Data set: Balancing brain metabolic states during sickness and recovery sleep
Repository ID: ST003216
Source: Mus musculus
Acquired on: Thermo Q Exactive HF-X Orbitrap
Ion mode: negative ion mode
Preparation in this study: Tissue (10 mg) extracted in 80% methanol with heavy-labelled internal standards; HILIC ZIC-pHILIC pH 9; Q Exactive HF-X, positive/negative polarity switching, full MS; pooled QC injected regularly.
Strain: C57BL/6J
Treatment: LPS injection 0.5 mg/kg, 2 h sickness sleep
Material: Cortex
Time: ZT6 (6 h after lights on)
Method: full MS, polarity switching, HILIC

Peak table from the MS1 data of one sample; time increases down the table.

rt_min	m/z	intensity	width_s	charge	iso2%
15.93	766.7344	3.6e5	7	-	-
15.93	198.9427	3.3e5	22	-	-
15.93	788.7249	3.1e5	10	-	-
15.93	790.7210	3.0e5	13	-	-
15.93	759.7332	3.0e5	10	-	-
15.93	590.1269	2.9e5	11	-	-
15.93	718.0824	2.8e5	10	-	-
15.95	101.0606	3.5e6	10	-	-
15.95	138.0195	3.5e6	8	-	-
15.95	280.9207	1.1e6	19	-	-
15.95	738.7576	9.4e5	10	-	-
15.95	665.4395	7.1e5	9	-	-
15.95	484.8500	6.3e5	12	-	-
15.95	643.4487	4.6e5	9	-	-
15.95	771.4041	4.5e5	10	-	-
15.95	162.9430	4.5e5	8	-	-
15.95	789.4052	3.3e5	7	-	-
15.95	842.0469	3.2e5	10	-	-
15.95	613.2979	2.9e5	9	2	-
15.95	122.9564	2.8e5	8	-	-
15.97	612.7965	3.7e6	10	1	-
15.97	236.9310	3.6e6	21	-	-
15.97	426.8491	2.9e6	15	1	-
15.97	665.7790	2.1e6	10	1	-
15.97	298.9053	2.0e6	20	-	-
15.97	718.7615	1.8e6	10	1	-
15.97	824.7263	1.6e6	10	-	-
15.97	638.7784	1.4e6	13	-	-
15.97	771.7433	1.1e6	9	-	-
15.97	453.8498	9.0e5	10	-	-
15.97	744.7430	8.7e5	12	1	-
15.97	711.7569	7.7e5	12	-	-
15.97	683.4399	7.4e5	7	-	-
15.97	678.7702	7.0e5	9	-	-
15.97	797.7253	6.8e5	12	-	-
15.97	526.8280	6.7e5	11	-	-
15.97	736.0829	6.5e5	8	-	-
15.97	791.7401	6.3e5	10	-	-
15.97	844.7217	5.3e5	7	-	-
15.97	764.7391	5.1e5	11	-	-
15.97	749.4134	4.7e5	10	-	-
15.97	642.7784	4.5e5	17	-	-
15.97	246.9421	3.9e5	11	-	-
15.97	877.7075	3.7e5	10	-	-
15.97	754.0834	3.7e5	6	-	-
15.97	660.7694	3.6e5	11	-	-
15.97	732.0923	3.6e5	8	-	-
15.97	731.4132	3.4e5	11	-	-
15.97	696.7703	3.2e5	7	-	-
15.97	295.4050	3.0e5	10	-	-
15.97	580.3122	2.8e5	12	2	-
15.97	639.2801	2.8e5	13	-	-
15.97	378.8856	2.7e5	11	-	-
15.99	506.8318	3.0e6	12	1	-
15.99	272.9215	2.6e6	11	-	-
15.99	145.9833	2.3e6	10	-	-
15.99	364.8770	2.3e6	19	-	-
15.99	312.9140	2.2e6	11	-	-
15.99	579.8105	2.0e6	10	1	-
15.99	84.0090	1.8e6	40	-	-
15.99	685.7752	1.5e6	10	1	-
15.99	559.8142	1.5e6	10	-	-
15.99	632.7929	1.3e6	10	1	-
15.99	124.0014	1.3e6	15	-	-
15.99	546.8246	1.2e6	12	-	-
15.99	202.9524	1.1e6	11	-	-
15.99	314.8997	7.6e5	12	-	-
15.99	356.9038	5.5e5	11	-	-
15.99	342.8951	5.2e5	20	-	-
15.99	654.7880	5.0e5	9	-	-
15.99	302.9027	5.0e5	19	-	-
15.99	714.0918	4.8e5	7	-	-
15.99	234.9170	3.9e5	19	-	-
15.99	560.3159	3.4e5	9	-	-
15.99	627.7873	3.4e5	13	-	-
15.99	386.8590	3.2e5	19	-	-
15.99	680.7695	2.7e5	10	-	-
16.01	78.9589	3.0e6	9	-	-
16.01	73.0294	1.7e6	33	-	-
16.01	204.9129	1.4e6	4	-	-
16.01	348.3871	7.3e5	9	2	-
16.01	930.6905	6.6e5	9	-	-
16.01	190.9548	4.4e5	10	-	-
16.01	250.9395	3.7e5	12	-	-
16.01	586.2976	3.0e5	12	2	-
16.01	447.3470	2.7e5	15	-	-
16.03	162.9567	5.9e5	10	-	-
16.03	368.3833	5.7e5	12	-	-
16.03	162.9767	5.5e5	9	-	-
16.03	162.9643	3.8e5	8	-	-
16.03	228.9264	3.6e5	9	-	-
16.03	441.8635	3.3e5	9	-	-
16.03	100.0015	2.8e5	11	-	-
16.05	121.0293	3.6e6	13	-	-
16.05	726.7483	5.1e5	4	-	-
16.05	693.7617	4.6e5	8	-	-
16.05	587.7972	4.6e5	7	-	-
16.05	174.9523	4.5e5	19	-	-
16.05	779.7304	3.6e5	8	-	-
16.05	746.7449	3.1e5	8	-	-
